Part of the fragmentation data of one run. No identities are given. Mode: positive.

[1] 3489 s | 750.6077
708.4062 4
707.4924 18
566.5974 4
412.4312 4
390.3611 10
364.3223 5
187.1142 12
186.0829 35
184.9760 33
184.0056 100

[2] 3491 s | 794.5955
735.6505 37
734.5225 4
653.5974 8
612.9316 2
528.3542 2
526.3390 15
508.5984 3
184.9483 3
184.1234 100

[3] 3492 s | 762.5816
734.4026 8
719.7771 5
482.3299 9
464.2923 9
295.1998 9
199.9702 13
199.1205 22
198.0009 28
185.1297 17
184.0887 100

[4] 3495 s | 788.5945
729.6799 4
626.7189 4
603.5697 41
186.1171 6
185.0584 14
184.0458 100

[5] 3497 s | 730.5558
712.5468 2
392.2772 11
391.2748 17
390.2712 10
341.2910 57
340.2879 100
339.2845 62
293.2986 3
292.2950 3
184.0706 45

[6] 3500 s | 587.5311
587.5298 38
305.2793 31
135.1150 40
121.0996 60
119.0839 29
109.0998 73
107.0841 33
97.1000 31
95.0844 100
93.0688 44

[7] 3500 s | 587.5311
570.9180 14
569.6807 100
532.6247 13
503.5482 13
456.5021 15
380.2813 14
305.2300 40
301.2505 12
245.2635 15
163.1210 13

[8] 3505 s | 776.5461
758.6177 20
733.5861 7
591.6444 10
392.3139 100
390.3496 2
385.2805 34
294.3454 2
184.0475 5

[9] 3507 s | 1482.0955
1422.4363 22
761.6747 97
760.7118 78
748.6790 37
747.6805 85
746.6570 94
735.7399 89
734.6580 100
721.6116 72
720.6221 89

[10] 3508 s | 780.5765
597.4592 5
464.3419 6
280.2582 7
264.2629 9
262.2488 100
250.2494 16
184.0704 56
164.0063 7
146.9797 19
97.0999 6

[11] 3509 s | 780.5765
762.5972 4
721.5800 9
639.5927 74
638.6501 3
618.7379 47
611.4882 2
602.7351 11
600.6923 100
588.5868 3
262.1310 4

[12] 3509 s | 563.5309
149.1310 9
137.1313 9
135.1149 17
123.1151 16
121.0995 30
111.1155 45
109.0997 35
97.1000 100
95.0844 64
93.0687 15

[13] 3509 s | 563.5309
546.3942 16
395.4086 20
323.3745 30
289.2477 35
281.2527 100
263.2360 28
225.2802 54
205.1115 18
195.1901 33
191.0903 17

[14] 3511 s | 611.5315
499.2333 17
356.0649 18
307.2953 100
284.2627 47
283.2593 49
135.1152 20
121.0996 28
109.0998 23
95.0843 45
93.0688 23

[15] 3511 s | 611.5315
593.5298 62
519.5756 32
356.1024 20
355.1436 17
307.3351 100
305.2971 13
285.1850 24
284.2236 20
283.2820 17
269.2457 22

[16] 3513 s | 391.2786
293.3607 100
182.2213 2
149.0410 5

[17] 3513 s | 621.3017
603.7599 81
602.7858 78
565.4292 100
564.3827 16
546.5424 16
509.2669 32
433.2860 58
377.0157 17
335.2314 23
268.3130 26

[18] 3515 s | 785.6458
767.7880 16
727.6814 14
726.6461 100
581.7227 10
544.1791 10
501.1912 10
489.2373 13
487.5802 21
185.1070 25
184.0472 19

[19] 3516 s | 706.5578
696.7747 10
610.7362 25
609.6038 100
583.8002 69
565.7582 15
563.5591 13
561.4236 18
441.4583 5
422.3696 18

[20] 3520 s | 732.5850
635.3436 20
634.5399 100
633.5138 53
612.6613 12
609.4962 11
510.7181 7
464.1643 34
463.1482 18
243.1062 7
183.9777 8

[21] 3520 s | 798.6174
755.4132 20
739.7003 17
657.6797 9
591.7102 11
487.3811 4
351.3892 4
309.0895 3
186.1006 14
185.0422 32
184.0213 100

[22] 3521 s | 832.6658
830.3141 25
774.7092 40
773.6334 83
649.7311 35
553.4470 22
547.4559 56
527.5674 17
509.1703 100
496.3698 22
184.0612 48

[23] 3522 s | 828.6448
817.6337 7
810.6284 14
802.4403 17
769.6013 10
741.4707 14
666.8062 8
645.7286 9
487.1933 14
464.3916 15
184.0885 100

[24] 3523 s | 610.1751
418.9891 7
415.0312 10
400.9788 12
355.0650 100
299.0575 19
285.0058 28
281.0472 16
239.0915 12
221.0811 27
149.0428 17

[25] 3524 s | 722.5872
701.0463 10
679.5972 7
678.7365 8
666.4329 9
537.6859 8
465.3770 2
186.1277 13
184.9881 36
184.0363 100

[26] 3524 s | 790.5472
605.5362 5
490.3591 3
343.1894 11
186.0747 8
185.0739 19
184.0704 100
179.9809 2
124.9983 2

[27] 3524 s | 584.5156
566.0814 100
541.0822 59
524.3949 65
472.5215 31
441.2353 13
277.1943 55
268.0366 24
247.1998 20

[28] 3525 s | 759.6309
613.5095 5
582.6860 11
479.5446 9
340.2375 26
213.0672 9
184.0388 100

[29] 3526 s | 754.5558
393.2901 40
392.2874 25
365.3001 23
363.2751 54
362.2720 100
361.2689 60
295.3148 24
294.3115 21
203.1763 21
119.0841 22

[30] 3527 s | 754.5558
736.5824 29
735.6139 12
613.5753 31
394.2840 47
393.2845 100
392.2793 75
390.2824 11
363.2721 14
362.2715 26
361.2492 20

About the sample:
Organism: Homo sapiens
Instrument: LTQ Orbitrap Velos
Time: 48 h
Material: cultured lung cells, lipid extract
Extract: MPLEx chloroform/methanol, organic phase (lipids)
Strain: Calu-3
Method: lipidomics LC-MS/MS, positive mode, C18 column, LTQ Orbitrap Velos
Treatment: pandemic H1N1 influenza virus (Cal04)
Title: Human Calu-3 cell lipidome response to H1N1
Tags: omics, lipidomics, H7N9
MassIVE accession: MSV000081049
